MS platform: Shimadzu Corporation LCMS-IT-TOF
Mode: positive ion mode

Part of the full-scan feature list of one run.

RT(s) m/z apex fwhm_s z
864 119.024 8.3e4 3 -
864 131.031 6.0e4 9 -
865 145.044 1.4e5 15 -
865 164.037 8.5e4 8 -
865 90.005 5.0e4 11 -
866 133.529 1.9e5 15 -
866 152.048 9.7e4 6 -
866 161.082 5.1e4 17 -
866 131.786 2.3e4 17 -
867 174.110 1.1e5 12 -
867 100.524 9.2e4 15 -
867 124.536 3.0e4 7 -
868 188.063 4.3e4 18 -
868 122.065 3.8e4 25 -
869 113.046 1.6e5 11 -
869 164.593 5.3e4 5 -
870 149.026 6.8e4 9 -
871 99.003 1.3e5 7 -
871 137.035 3.5e4 6 -
871 83.433 2.3e4 5 -
871 156.117 2.3e4 6 -
871 61.231 2.0e4 9 -
872 160.098 1.1e5 8 -
872 171.147 2.3e4 10 -
873 91.503 9.4e4 6 -
873 111.210 5.0e4 31 -
873 186.016 3.8e4 18 -
873 164.044 3.6e4 11 -
874 83.393 1.2e5 152 -
874 102.434 1.1e5 10 -
874 106.041 3.3e4 7 -
874 61.213 2.0e4 16 -
875 129.053 1.2e5 12 -
876 130.080 1.7e5 7 -
876 118.059 1.3e5 6 -
876 120.022 1.0e5 8 -
876 131.032 9.6e4 6 -
876 194.089 4.0e4 6 -
876 60.942 2.3e4 7 -
877 136.044 1.9e5 14 -
877 181.012 1.6e5 9 -
877 140.069 5.3e4 19 -
877 110.254 2.8e4 148 -
878 112.515 1.9e5 8 -
878 127.038 3.3e4 8 -
878 128.070 3.0e4 8 -
878 179.010 2.7e4 11 -
879 104.545 5.0e4 10 -
880 154.990 1.6e5 7 -
880 114.556 1.6e5 7 -
880 99.007 1.3e5 5 -
880 194.080 4.8e4 15 -
880 141.979 3.7e4 5 -
880 83.512 3.0e4 25 -
881 73.530 1.7e5 7 -
882 160.095 1.0e5 20 -
882 145.037 9.8e4 10 -
883 139.023 1.3e5 11 -
883 131.792 2.5e4 21 -
885 136.048 2.2e5 8 -
886 94.542 2.0e5 28 -
886 81.041 1.4e5 6 -
887 102.293 1.5e5 23 -
887 141.984 1.4e5 7 -
887 161.082 3.1e4 8 -
888 184.985 1.8e5 44 -
888 90.005 4.9e4 19 -
888 127.038 4.6e4 7 -
888 115.556 3.3e4 8 -
889 92.534 6.3e4 17 -
889 83.681 1.7e4 5 -
891 192.562 1.9e5 4 -
891 129.057 6.8e4 7 -
892 133.031 2.2e5 24 -
892 190.049 1.5e5 3 -
892 149.022 1.2e5 9 -
892 89.004 5.3e4 34 -
892 111.417 2.6e4 14 -
893 182.996 2.0e5 9 -
893 167.006 6.8e4 10 -
894 102.177 9.5e4 7 -
895 137.990 9.1e4 11 -
897 136.043 1.3e5 9 -
897 102.218 5.0e4 162 -
899 81.040 2.1e5 9 -
899 92.034 5.8e4 8 -
900 73.528 1.1e5 16 -
900 119.024 1.0e5 7 -
900 91.502 8.8e4 7 -
900 99.008 8.7e4 6 -
900 131.030 6.2e4 9 -
900 123.544 4.3e4 25 -
900 173.074 4.0e4 12 -
900 83.681 2.0e4 7 -
901 111.259 1.0e5 15 -
901 82.019 8.4e4 5 -
901 129.054 3.8e4 6 -
901 170.045 2.3e4 6 -
902 113.042 5.0e4 11 -
902 186.017 4.1e4 16 -
902 102.445 2.3e4 6 -
903 90.049 2.7e4 10 -
904 127.038 7.0e4 9 -
904 194.080 4.0e4 10 -
904 90.005 3.6e4 9 -
904 161.075 3.0e4 9 -
904 156.992 2.7e4 7 -
905 64.016 5.5e4 11 -
905 137.035 5.1e4 13 -
905 91.499 4.3e4 11 -
906 167.013 1.0e5 8 -
906 130.041 9.3e4 7 -
906 100.072 3.0e4 14 -
907 118.066 1.7e5 7 -
908 101.064 7.1e4 6 -
908 177.058 4.0e4 13 -
908 61.213 2.7e4 26 -
909 100.523 4.4e4 7 -
909 122.063 4.3e4 8 -
910 74.058 1.4e5 7 -
910 114.014 7.6e4 7 -
912 130.084 1.2e5 11 -
913 115.060 1.5e5 11 -
914 115.065 1.8e5 11 -
914 146.081 1.5e5 10 -
914 91.502 1.4e5 4 -
914 114.019 9.4e4 6 -
914 188.063 6.0e4 6 -
914 111.143 2.3e4 14 -
915 133.531 1.8e5 7 -
915 160.097 1.3e5 6 -
915 122.800 2.0e4 16 -
916 102.178 8.7e4 7 -
917 152.040 1.8e5 5 -
918 106.041 7.5e4 8 -
918 119.024 5.0e4 18 -
918 122.749 3.6e4 229 -
920 114.556 1.8e5 14 -
920 64.013 8.1e4 8 -
920 194.080 4.5e4 20 -
920 149.027 2.7e4 7 -
920 179.010 2.0e4 6 -
921 124.541 4.6e4 10 -
921 139.051 4.3e4 7 -
921 61.186 2.0e4 32 -
921 173.074 2.0e4 8 -
921 132.744 1.7e4 6 -
922 104.030 1.0e5 13 -
922 111.255 5.0e4 36 -
922 127.039 5.0e4 9 -
922 111.417 2.3e4 13 -
923 110.249 2.6e4 7 -
924 136.046 1.9e5 16 -
925 91.503 1.5e5 8 -
925 163.130 1.2e5 15 -
925 188.063 4.3e4 8 -
925 110.407 2.3e4 27 -
926 137.990 5.9e4 11 -
926 140.069 5.4e4 14 -
926 112.212 3.0e4 27 -
927 146.079 1.6e5 12 -
927 145.046 1.2e5 22 -
928 60.043 3.6e4 17 -
929 174.116 6.8e4 15 -
930 141.979 5.6e4 9 -
930 186.979 5.5e4 29 -
930 113.051 5.5e4 4 -
931 83.512 2.0e4 7 -
932 141.984 1.3e5 23 -
932 111.143 2.3e4 7 -
933 145.039 3.2e4 7 -
933 184.167 2.3e4 15 -
933 61.213 2.0e4 39 -
934 160.098 1.3e5 11 -
934 149.023 1.2e5 5 -
934 102.435 8.8e4 15 -
934 144.982 5.5e4 19 -
934 100.524 4.8e4 7 -
935 74.060 8.1e4 4 -
936 73.529 1.3e5 9 -
936 137.990 6.6e4 12 -
937 171.147 3.0e4 18 -
938 91.502 8.6e4 8 -
939 130.080 1.6e5 6 -
939 64.016 6.1e4 21 -
939 119.024 5.0e4 5 -
939 129.049 4.3e4 10 -
939 61.186 1.7e4 10 -
940 139.016 9.3e4 10 -
941 136.043 1.7e5 18 -
942 145.046 1.4e5 5 -
942 118.060 1.3e5 9 -
942 161.082 8.2e4 18 -
942 141.979 4.3e4 8 -
942 111.255 3.8e4 18 -
942 82.018 3.6e4 17 -
942 111.283 2.7e4 17 -
943 102.436 8.7e4 6 -
943 111.258 8.1e4 16 -
944 167.007 1.0e5 15 -
944 106.040 5.3e4 5 -
945 104.032 1.4e5 10 -
945 83.512 4.8e4 45 -
945 101.068 4.0e4 8 -
946 122.800 1.7e4 9 -
947 92.031 7.4e4 19 -
947 143.055 3.8e4 7 -
949 99.005 1.1e5 7 -
950 92.534 3.6e4 9 -
950 83.428 3.3e4 90 -
951 174.110 9.8e4 8 -
952 113.047 1.1e5 9 -
952 188.063 4.6e4 11 -
953 136.049 1.9e5 13 -
953 146.083 6.1e4 6 -
953 61.213 2.0e4 39 -
954 61.186 1.7e4 8 -
954 83.565 1.7e4 14 -
955 186.015 3.5e4 15 -
955 151.038 3.0e4 13 -
956 114.020 8.8e4 6 -
956 110.249 2.4e4 19 -
957 136.044 2.0e5 8 -
957 110.407 1.7e4 7 -
958 152.044 1.4e5 4 -
960 167.013 1.1e5 10 -
960 119.024 4.6e4 8 -
960 154.992 4.3e4 19 -
961 154.990 4.3e4 9 -
962 149.021 4.0e4 9 -
963 64.014 1.3e5 35 -
963 101.065 1.2e5 13 -
963 73.531 1.1e5 10 -
963 160.098 1.1e5 6 -
964 128.070 2.0e4 8 -
965 184.985 1.5e5 32 -
965 111.255 3.5e4 6 -
966 137.990 9.0e4 6 -
966 106.041 6.5e4 7 -
966 146.980 4.2e4 18 -
966 113.046 3.3e4 8 -
967 186.979 3.2e4 10 -
968 104.038 1.4e5 7 -
968 146.083 1.0e5 18 -
968 128.064 2.7e4 12 -
969 89.005 5.6e4 12 -
969 112.212 3.3e4 45 -
969 179.010 3.0e4 12 -
970 83.544 2.3e4 14 -
971 91.020 2.1e5 17 -
971 141.980 8.0e4 20 -
971 188.063 4.3e4 8 -
972 83.163 1.1e5 288 -
972 186.008 5.3e4 9 -
972 158.023 3.3e4 10 -
973 92.030 7.6e4 7 -
974 136.047 2.2e5 18 -
974 73.529 1.3e5 13 -
974 140.062 3.3e4 11 -
975 91.022 1.7e5 6 -
976 139.051 5.0e4 11 -
977 160.098 7.1e4 9 -
977 145.052 6.3e4 23 -
978 133.529 1.7e5 6 -
978 119.521 1.3e5 12 -
978 111.259 8.5e4 37 -
978 135.099 4.3e4 7 -
978 186.980 3.1e4 9 -
978 124.046 2.3e4 13 -
979 74.056 1.2e5 14 -
980 143.060 8.9e4 5 -
981 91.019 2.1e5 15 -
981 163.132 1.4e5 4 -
981 130.083 1.2e5 12 -
981 127.039 9.6e4 5 -
981 111.212 7.3e4 174 -
981 83.428 2.0e4 9 -
982 132.105 4.3e4 13 -
983 146.079 1.5e5 20 -
984 182.996 1.7e5 8 -
984 167.013 9.3e4 6 -
985 134.529 4.1e4 9 -
985 170.045 2.3e4 9 -
986 106.042 9.9e4 6 -
986 141.980 5.4e4 6 -
986 89.004 4.9e4 16 -
986 188.063 3.6e4 8 -
987 149.027 4.6e4 5 -
988 172.102 2.3e4 8 -
989 136.044 1.8e5 11 -
989 114.014 8.3e4 17 -
989 111.255 4.1e4 8 -
990 99.005 9.1e4 4 -
990 140.068 5.1e4 39 -
990 110.249 2.3e4 29 -
991 121.040 1.2e5 16 -
991 141.984 1.2e5 6 -
991 73.529 8.8e4 19 -
992 129.054 7.5e4 5 -
993 101.065 9.8e4 13 -
993 158.023 3.0e4 10 -
994 131.660 2.3e4 7 -
995 160.094 9.6e4 7 -
996 137.990 3.3e4 23 -
996 186.971 3.0e4 8 -
997 83.432 2.3e4 17 -
998 104.546 3.3e4 9 -
999 83.512 4.3e4 33 -
999 121.043 4.0e4 7 -
999 194.080 3.2e4 8 -
1000 133.530 1.8e5 7 -
1000 82.019 2.6e4 9 -
1001 127.038 2.3e4 7 -
1002 130.081 1.3e5 13 -
1003 102.293 9.7e4 64 -
1004 182.996 1.7e5 7 -
1004 145.052 3.0e4 5 -
1004 110.249 2.0e4 6 -
1005 133.058 5.9e4 7 -
1006 114.019 9.2e4 11 -
1006 101.069 5.0e4 8 -
1006 122.058 2.3e4 10 -
1008 106.044 1.4e5 11 -
1008 83.393 1.2e5 112 -
1008 181.058 5.8e4 7 -
1010 161.082 3.3e4 8 -
1011 83.225 9.6e4 329 -
1011 154.064 7.6e4 7 -
1012 91.017 1.9e5 8 -
1012 102.440 5.0e4 34 -
1013 177.059 3.2e4 11 -
1014 102.435 2.1e4 7 -
1015 152.043 1.9e5 11 -
1015 103.546 1.2e5 20 -
1015 134.535 5.2e4 10 -
1016 114.556 7.7e4 19 -
1017 184.167 3.6e4 7 -
1019 112.212 2.3e4 65 -
1021 91.499 5.0e4 14 -
1022 130.082 1.2e5 9 -
1022 114.551 3.6e4 9 -
1022 174.117 3.5e4 6 -
1022 195.994 3.3e4 17 -
1022 111.417 2.0e4 11 -
1023 102.177 3.0e4 126 -
1023 158.030 2.8e4 6 -
1023 131.660 2.4e4 10 -
1024 146.077 1.6e5 4 -
1025 145.045 3.6e4 9 -
1026 83.428 2.7e4 81 -
1027 149.025 1.9e5 8 -
1027 130.523 9.9e4 13 -
1028 112.212 2.3e4 65 -
1029 82.923 1.2e5 5 -
1030 186.979 4.8e4 8 -
1031 133.530 2.1e5 5 -
1031 110.517 1.7e5 5 -
1031 111.259 4.3e4 11 -
1032 130.528 1.6e5 8 -
1033 89.503 1.7e5 8 -
1033 112.514 1.7e5 23 -
1033 61.231 2.7e4 7 -
1033 184.167 2.3e4 7 -
1033 83.681 2.0e4 8 -
1034 152.045 1.5e5 7 -
1034 194.082 1.1e5 5 -
1034 160.099 6.8e4 35 -
1034 113.514 4.6e4 21 -
1034 134.535 4.0e4 8 -
1035 183.006 1.2e5 13 -
1036 109.019 4.8e4 8 -
1037 102.183 5.7e4 11 -
1039 74.056 1.5e5 16 -
1039 60.043 4.3e4 5 -
1039 135.099 3.0e4 11 -
1040 133.529 2.0e5 5 -
1040 101.069 4.0e4 10 -
1041 140.067 3.2e4 7 -
1041 83.512 3.0e4 15 -
1043 183.003 1.5e5 8 -
1043 130.525 1.4e5 9 -
1046 149.021 3.7e4 11 -
1046 158.081 2.7e4 12 -
1047 92.034 2.0e5 8 -
1047 89.503 1.6e5 6 -
1047 185.110 2.3e4 9 -
1048 123.054 1.8e5 6 -
1050 184.167 3.0e4 5 -
1050 122.058 3.0e4 9 -
1051 130.086 6.8e4 12 -
1051 109.014 5.0e4 12 -
1051 134.528 4.5e4 17 -
1051 111.254 4.3e4 18 -
1052 141.981 1.1e5 7 -
1052 89.505 4.6e4 21 -
1053 74.059 7.1e4 10 -
1055 144.982 2.2e5 9 -
1055 163.130 6.0e4 48 -
1056 118.061 1.0e5 4 -
1056 139.047 1.0e5 17 -
